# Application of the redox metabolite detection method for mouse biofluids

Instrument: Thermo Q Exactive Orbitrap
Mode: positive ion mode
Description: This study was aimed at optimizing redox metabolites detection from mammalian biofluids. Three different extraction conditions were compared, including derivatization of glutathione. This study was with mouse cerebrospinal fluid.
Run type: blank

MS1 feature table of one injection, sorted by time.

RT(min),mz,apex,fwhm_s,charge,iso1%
14.57,193.159,2.4e4,41,-,-
14.57,362.210,2.0e4,24,-,-
14.57,468.389,2.0e4,36,-,-
14.57,448.349,2.0e4,39,-,-
14.57,145.134,1.9e4,12,-,-
14.60,482.405,3.6e4,93,-,-
14.60,220.133,3.1e4,122,-,-
14.60,151.087,2.4e4,57,-,-
14.62,125.038,2.4e4,26,-,-
14.62,152.107,2.3e4,21,-,-
14.62,201.160,2.0e4,14,-,-
14.62,259.190,1.9e4,44,-,-
14.65,437.345,2.8e4,64,-,-
14.65,222.112,2.7e4,206,-,-
14.65,391.960,2.7e4,88,-,-
14.65,106.086,2.5e4,11,-,-
14.65,207.124,2.2e4,51,-,-
14.65,137.082,2.0e4,21,-,-
14.65,254.175,2.0e4,41,-,-
14.67,153.139,2.6e4,41,-,-
14.67,408.272,2.4e4,29,-,-
14.67,209.165,2.2e4,48,-,-
14.70,164.118,2.1e4,12,-,-
14.70,211.096,1.8e4,24,-,-
14.75,200.173,2.3e4,11,-,-
14.75,145.122,2.2e4,26,-,-
14.77,230.140,3.3e4,182,-,-
14.77,223.169,2.3e4,51,-,-
14.77,415.042,2.0e4,15,-,-
14.77,218.936,1.8e4,9,-,-
14.80,476.394,5.2e4,71,-,-
14.80,535.265,4.2e4,64,-,-
14.80,116.016,3.8e4,216,-,-
14.80,488.300,3.4e4,66,-,-
14.80,277.179,2.7e4,30,-,-
14.80,168.113,2.6e4,122,-,-
14.80,189.123,2.2e4,18,-,-
14.80,708.487,2.2e4,30,-,-
14.80,168.150,2.2e4,71,-,-
14.80,266.914,2.1e4,41,-,-
14.80,96.044,2.1e4,57,-,-
14.80,155.991,2.0e4,27,-,-
14.80,760.218,1.9e4,20,-,-
14.82,136.112,2.2e4,70,-,-
14.82,327.253,2.1e4,15,-,-
14.82,336.310,2.1e4,50,-,-
14.82,102.055,2.0e4,15,-,-
14.82,154.123,2.0e4,20,-,-
14.82,304.299,1.9e4,12,-,-
14.85,136.076,3.1e4,21,-,-
14.85,178.123,2.7e4,20,-,-
14.85,103.131,2.5e4,29,-,-
14.85,121.101,2.1e4,17,-,-
14.87,109.076,2.3e4,24,-,-
14.90,152.071,3.3e4,63,-,-
14.90,128.082,2.6e4,90,-,-
14.90,210.170,2.6e4,56,-,-
14.90,201.233,2.2e4,20,-,-
14.90,288.253,1.8e4,15,-,-
14.90,182.129,1.5e4,8,-,-
14.92,74.099,5.0e4,24,-,-
14.92,435.300,4.3e4,119,-,-
14.92,448.290,3.3e4,130,-,-
14.92,101.107,2.9e4,235,-,-
14.92,124.097,2.3e4,14,-,-
14.92,208.170,2.2e4,12,-,-
14.92,229.086,2.0e4,23,-,-
14.92,152.107,1.9e4,12,-,-
14.92,141.066,1.9e4,26,-,-
14.92,162.112,1.9e4,12,-,-
14.92,329.015,1.8e4,8,-,-
14.92,170.154,1.8e4,12,-,-
14.95,223.096,2.8e4,114,-,-
14.95,106.086,2.3e4,11,-,-
14.95,89.071,2.3e4,87,-,-
14.95,99.055,2.2e4,24,-,-
14.95,155.154,2.0e4,12,-,-
14.98,373.945,2.3e4,21,-,-
15.00,98.984,5.6e4,94,-,-
15.00,200.128,2.1e4,29,-,-
15.03,137.096,2.3e4,65,-,-
15.03,275.163,2.3e4,21,-,-
15.03,118.065,2.1e4,12,-,-
15.03,218.936,2.1e4,6,-,-
15.03,279.180,2.0e4,8,-,-
15.03,332.279,2.0e4,17,-,-
15.03,129.139,1.7e4,15,-,-
15.05,124.076,4.3e4,60,-,-
15.05,205.144,2.5e4,194,-,-
15.08,162.100,2.4e4,30,-,-
15.08,460.269,2.1e4,42,-,-
15.08,208.133,2.1e4,14,-,-
15.08,152.082,1.8e4,14,-,-
15.10,293.174,2.4e4,50,-,-
15.10,290.269,2.3e4,11,-,-
15.10,249.206,2.0e4,14,-,-
15.10,624.235,1.8e4,17,-,-
15.10,512.415,1.7e4,9,-,-
15.10,238.165,1.4e4,9,-,-
15.13,350.326,3.2e4,122,-,-
15.13,444.331,2.7e4,20,-,-
15.13,227.200,2.5e4,142,-,-
15.13,175.112,2.3e4,36,-,-
15.13,161.922,2.0e4,15,-,-
15.13,74.114,1.9e4,39,-,-
15.13,255.232,1.7e4,14,-,-
15.15,335.945,3.7e4,148,-,-
15.15,305.251,2.2e4,11,-,-
15.15,112.076,1.8e4,14,-,-
15.15,115.087,1.8e4,32,-,-
15.18,312.228,2.0e4,17,-,-
15.18,352.937,1.5e4,14,-,-
15.23,550.217,3.3e4,171,-,-
15.23,166.134,2.6e4,110,-,-
15.23,832.238,2.3e4,18,-,-
15.23,167.129,2.3e4,18,-,-
15.23,223.169,2.2e4,18,-,-
15.25,382.876,2.2e4,23,-,-
15.25,137.107,2.1e4,17,-,-
15.25,400.350,1.9e4,14,-,-
15.25,342.170,1.9e4,29,-,-
15.28,150.091,2.7e4,84,-,-
15.28,136.112,2.6e4,14,-,-
15.28,278.902,2.1e4,11,-,-
15.30,344.892,3.1e4,27,-,-
15.30,79.021,3.1e4,24,-,-
15.30,154.123,2.1e4,24,-,-
15.30,126.055,1.8e4,24,-,-
15.33,374.063,4.6e4,210,-,-
15.33,137.096,2.3e4,33,-,-
15.33,174.112,2.3e4,12,-,-
15.33,137.082,2.1e4,8,-,-
15.33,203.143,1.8e4,21,-,-
15.35,686.200,4.1e4,75,-,-
15.35,99.092,3.0e4,187,-,-
15.35,195.138,2.6e4,68,-,-
15.35,394.352,2.5e4,33,-,-
15.35,183.138,2.5e4,172,-,-
15.35,273.253,2.3e4,36,-,-
15.35,125.082,2.1e4,15,-,-
15.35,138.066,2.0e4,20,-,-
15.35,139.098,2.0e4,12,-,-
15.38,370.982,3.7e4,172,-,-
15.38,153.139,3.1e4,232,-,-
15.38,153.113,2.8e4,60,-,-
15.38,468.389,2.2e4,15,-,-
15.38,187.097,2.1e4,21,-,-
15.38,180.113,2.1e4,20,-,-
15.38,118.065,1.9e4,12,-,-
15.38,141.066,1.8e4,15,-,-
15.38,512.415,1.8e4,14,-,-
15.40,74.094,4.5e4,17,-,-
15.40,396.915,3.3e4,199,-,-
15.40,254.175,2.3e4,24,-,-
15.40,152.107,2.1e4,32,-,-
15.40,148.087,2.0e4,38,-,-
15.40,380.337,2.0e4,24,-,-
15.40,285.200,1.7e4,21,-,-
15.43,193.159,2.5e4,23,-,-
15.43,128.143,1.8e4,15,-,-
15.43,120.972,1.6e4,11,-,-
15.45,115.075,3.1e4,141,-,-
15.45,156.113,2.8e4,188,-,-
15.45,220.199,2.3e4,30,-,-
15.45,249.206,2.1e4,21,-,-
15.45,151.075,1.9e4,14,-,-
15.45,155.990,1.9e4,30,-,-
15.45,210.112,1.8e4,17,-,-
15.45,166.086,1.6e4,26,-,-
15.45,170.093,1.6e4,14,-,-
15.48,184.133,2.2e4,18,-,-
15.48,259.190,2.1e4,44,-,-
15.48,196.967,2.1e4,12,-,-
15.48,448.349,1.8e4,18,-,-
15.53,136.087,3.1e4,47,-,-
15.53,278.903,2.5e4,14,-,-
15.53,112.076,2.5e4,39,-,-
15.53,121.101,2.4e4,20,-,-
15.53,102.055,2.3e4,35,-,-
15.53,74.114,2.2e4,32,-,-
15.53,113.071,2.1e4,26,-,-
15.53,300.201,2.0e4,15,-,-
15.53,161.922,2.0e4,26,-,-
15.53,209.165,1.9e4,17,-,-
15.53,184.145,1.7e4,21,-,-
15.55,378.900,6.8e4,278,-,-
15.55,215.164,3.0e4,171,-,-
15.55,189.123,2.7e4,48,-,-
15.55,104.107,2.4e4,44,-,-
15.55,280.175,2.2e4,50,-,-
15.55,472.339,1.9e4,14,-,-
15.55,236.149,1.7e4,18,-,-
15.58,163.098,2.7e4,109,-,-
15.58,109.076,2.6e4,262,-,-
15.58,97.076,2.6e4,45,-,-
15.58,539.163,2.6e4,45,-,-
15.58,145.122,2.4e4,21,-,-
15.58,140.972,2.4e4,26,-,-
15.58,437.345,1.8e4,12,-,-
15.60,170.165,4.0e4,136,-,-
15.60,163.112,2.5e4,77,-,-
15.60,137.107,2.4e4,29,-,-
15.60,200.173,2.4e4,72,-,-
15.60,203.128,2.1e4,20,-,-
15.60,556.853,1.9e4,17,-,-
15.60,185.165,1.9e4,39,-,-
15.60,378.874,1.8e4,12,-,-
15.63,130.123,2.3e4,42,-,-
15.65,300.923,3.1e4,30,-,-
15.65,152.082,2.8e4,24,-,-
15.65,424.363,2.7e4,27,-,-
15.65,465.376,2.4e4,23,-,-
15.65,234.149,2.4e4,15,-,-
15.65,557.246,2.3e4,24,-,-
15.65,438.884,2.1e4,27,-,-
15.65,201.160,2.1e4,26,-,-
15.65,336.310,2.0e4,17,-,-
15.65,170.154,1.9e4,18,-,-
15.65,252.990,1.7e4,14,-,-
15.68,449.366,2.7e4,21,-,-
15.68,229.086,2.3e4,14,-,-
15.68,100.039,2.1e4,17,-,-
15.68,145.097,1.7e4,12,-,-
15.68,344.227,1.7e4,18,-,-
15.68,128.118,1.6e4,9,-,-
15.70,352.971,3.3e4,115,-,-
15.70,391.960,2.4e4,39,-,-
15.70,178.123,2.0e4,26,-,-
15.70,308.279,1.9e4,17,-,-
15.70,238.165,1.9e4,11,-,-
15.73,164.107,2.6e4,163,-,-
15.73,154.123,2.1e4,30,-,-
15.73,476.198,2.0e4,21,-,-
15.73,256.175,1.9e4,15,-,-
15.75,180.102,2.6e4,124,-,-
15.75,375.925,1.6e4,26,-,-
15.78,240.142,3.2e4,68,-,-
15.78,417.238,1.8e4,11,-,-
15.80,165.139,2.2e4,33,-,-
15.80,144.043,2.2e4,8,-,-
15.80,210.112,2.1e4,17,-,-
15.80,218.936,2.1e4,17,-,-
15.80,453.902,1.7e4,38,-,-
15.80,209.165,1.6e4,18,-,-
15.83,352.921,5.5e4,278,-,-
15.83,452.881,5.2e4,270,-,-
15.83,150.091,2.3e4,18,-,-
15.83,152.071,2.0e4,38,-,-
15.83,129.139,1.5e4,14,-,-
15.86,174.112,2.8e4,98,-,-
15.86,832.238,2.4e4,18,-,-
15.86,444.332,2.3e4,39,-,-
15.86,96.044,2.0e4,17,-,-
15.88,79.021,2.8e4,75,-,-
15.88,128.082,2.5e4,23,-,-
15.88,342.170,2.4e4,35,-,-
15.88,141.066,1.9e4,20,-,-
15.88,708.488,1.7e4,32,-,-
15.91,231.159,3.3e4,181,-,-
15.91,167.118,2.0e4,47,-,-
15.93,259.190,2.1e4,9,-,-
15.93,157.097,1.8e4,15,-,-
15.93,144.066,1.6e4,8,-,-
15.96,250.994,2.8e4,60,-,-
15.96,210.170,2.2e4,47,-,-
15.96,159.157,2.1e4,14,-,-
15.96,557.246,2.1e4,24,-,-
15.96,223.169,1.9e4,15,-,-
15.96,346.031,1.8e4,17,-,-
15.98,128.071,2.6e4,408,-,-
15.98,178.123,2.6e4,51,-,-
15.98,120.089,2.1e4,11,-,-
15.98,152.082,1.8e4,30,-,-
16.01,273.253,2.4e4,18,-,-
16.01,125.037,2.3e4,42,-,-
16.01,400.350,2.1e4,9,-,-
16.01,327.078,1.9e4,11,-,-
16.01,113.071,1.7e4,18,-,-
16.03,373.945,2.6e4,78,-,-
16.03,266.914,2.1e4,17,-,-
16.03,124.041,1.5e4,23,-,-
16.06,220.177,3.1e4,104,-,-
16.06,164.136,2.8e4,177,-,-
16.06,126.055,2.8e4,68,-,-
16.06,362.897,2.3e4,23,-,-
16.06,121.101,2.2e4,45,-,-
16.06,137.071,2.1e4,30,-,-
16.06,260.149,1.9e4,18,-,-
16.06,151.087,1.8e4,21,-,-
16.06,275.258,1.4e4,20,-,-
16.06,435.337,1.4e4,14,-,-
16.08,155.154,2.9e4,121,-,-
16.11,305.251,2.2e4,74,-,-
16.11,145.122,1.8e4,11,-,-
16.13,375.902,2.9e4,301,-,-
16.13,275.978,2.7e4,166,-,-
16.13,170.154,2.2e4,21,-,-
16.13,137.096,2.0e4,36,-,-
16.16,200.201,3.2e4,235,-,-
16.16,189.123,1.9e4,27,-,-
16.18,249.206,2.0e4,21,-,-
16.21,98.984,5.6e4,21,-,-
16.21,275.164,2.9e4,9,-,-
16.21,220.199,2.1e4,12,-,-
16.21,175.112,1.7e4,23,-,-
16.21,269.004,1.7e4,11,-,-
16.23,199.133,2.4e4,21,-,-
16.23,184.133,2.4e4,63,-,-
16.23,279.180,2.3e4,41,-,-
16.23,415.211,2.2e4,11,-,-
16.23,211.096,2.2e4,20,-,-
16.23,217.180,1.9e4,27,-,-
16.23,278.903,1.7e4,18,-,-
16.23,144.175,1.6e4,17,-,-
16.26,175.119,3.1e4,42,-,-
16.26,204.087,2.3e4,38,-,-
16.26,277.179,2.2e4,14,-,-
16.26,133.101,2.1e4,66,-,-
16.26,197.117,2.1e4,62,-,-
16.26,97.076,2.0e4,65,-,-
16.28,201.160,1.9e4,35,-,-
16.28,294.206,1.7e4,12,-,-
16.31,168.113,2.8e4,103,-,-
16.31,334.961,2.3e4,107,-,-
16.31,148.025,2.3e4,21,-,-
16.31,254.175,2.3e4,59,-,-
16.31,104.107,2.2e4,23,-,-
16.31,259.190,2.0e4,27,-,-
16.31,424.363,1.9e4,18,-,-
16.31,145.134,1.5e4,12,-,-
16.33,376.937,2.1e4,17,-,-
16.36,106.086,3.3e4,95,-,-
16.36,202.144,2.8e4,83,-,-
16.36,342.169,2.4e4,18,-,-
16.36,268.190,2.3e4,9,-,-
16.36,163.991,2.3e4,50,-,-
16.36,476.198,2.2e4,30,-,-
16.36,138.066,2.1e4,21,-,-
16.36,556.854,2.1e4,12,-,-
16.38,165.091,1.8e4,38,-,-
16.38,180.150,1.7e4,9,-,-
16.41,409.183,1.7e4,17,-,-
16.43,185.165,2.2e4,41,-,-
16.43,208.181,2.1e4,83,-,-
16.43,136.087,2.1e4,15,-,-
16.43,212.983,2.0e4,17,-,-
16.43,144.043,1.9e4,9,-,-
16.43,157.097,1.8e4,20,-,-
16.46,268.893,2.0e4,15,-,-
16.48,142.098,2.5e4,53,-,-
16.48,89.071,2.1e4,32,-,-
16.48,113.071,1.8e4,26,-,-
16.48,204.123,1.7e4,20,-,-
16.51,293.174,2.4e4,60,-,-
16.51,154.123,2.0e4,21,-,-
16.51,152.071,2.0e4,59,-,-
16.51,375.925,1.8e4,20,-,-
16.53,360.362,2.5e4,23,-,-
16.53,266.914,2.4e4,17,-,-
16.53,488.300,2.4e4,56,-,-
16.53,193.122,2.3e4,41,-,-
16.53,129.091,2.1e4,17,-,-
16.53,220.199,2.1e4,15,-,-
16.53,207.124,1.9e4,14,-,-
16.53,193.159,1.9e4,59,-,-
16.53,152.082,1.8e4,12,-,-
16.53,448.349,1.6e4,57,-,-
16.56,277.957,2.6e4,100,-,-
16.56,129.139,2.5e4,23,-,-
16.56,137.107,2.4e4,41,-,-
16.56,270.279,2.0e4,12,-,-
16.56,177.045,1.7e4,11,-,-
16.56,294.206,1.7e4,12,-,-
16.56,96.044,1.7e4,12,-,-
16.56,199.997,1.7e4,14,-,-
16.56,390.877,1.5e4,14,-,-
16.58,209.165,2.0e4,35,-,-
16.61,290.269,1.7e4,11,-,-
16.61,166.086,1.4e4,11,-,-
16.63,168.150,2.6e4,154,-,-
16.63,664.461,2.3e4,27,-,-
16.63,195.138,2.2e4,45,-,-
16.63,400.350,1.8e4,11,-,-
16.66,145.122,2.5e4,20,-,-
16.66,312.228,2.3e4,23,-,-
16.68,230.175,2.8e4,149,-,-
16.68,137.071,2.1e4,9,-,-
16.68,108.081,1.8e4,8,-,-
16.71,136.112,2.5e4,101,-,-
16.71,128.082,2.5e4,69,-,-
16.71,211.096,2.2e4,21,-,-
16.71,556.854,1.8e4,11,-,-
16.71,299.956,1.6e4,17,-,-
16.73,238.180,2.5e4,124,-,-
16.73,203.143,1.9e4,45,-,-
16.73,322.295,1.6e4,11,-,-
16.76,163.098,2.2e4,12,-,-
16.76,448.290,2.2e4,26,-,-
16.76,180.149,2.0e4,11,-,-
16.76,85.076,1.8e4,9,-,-
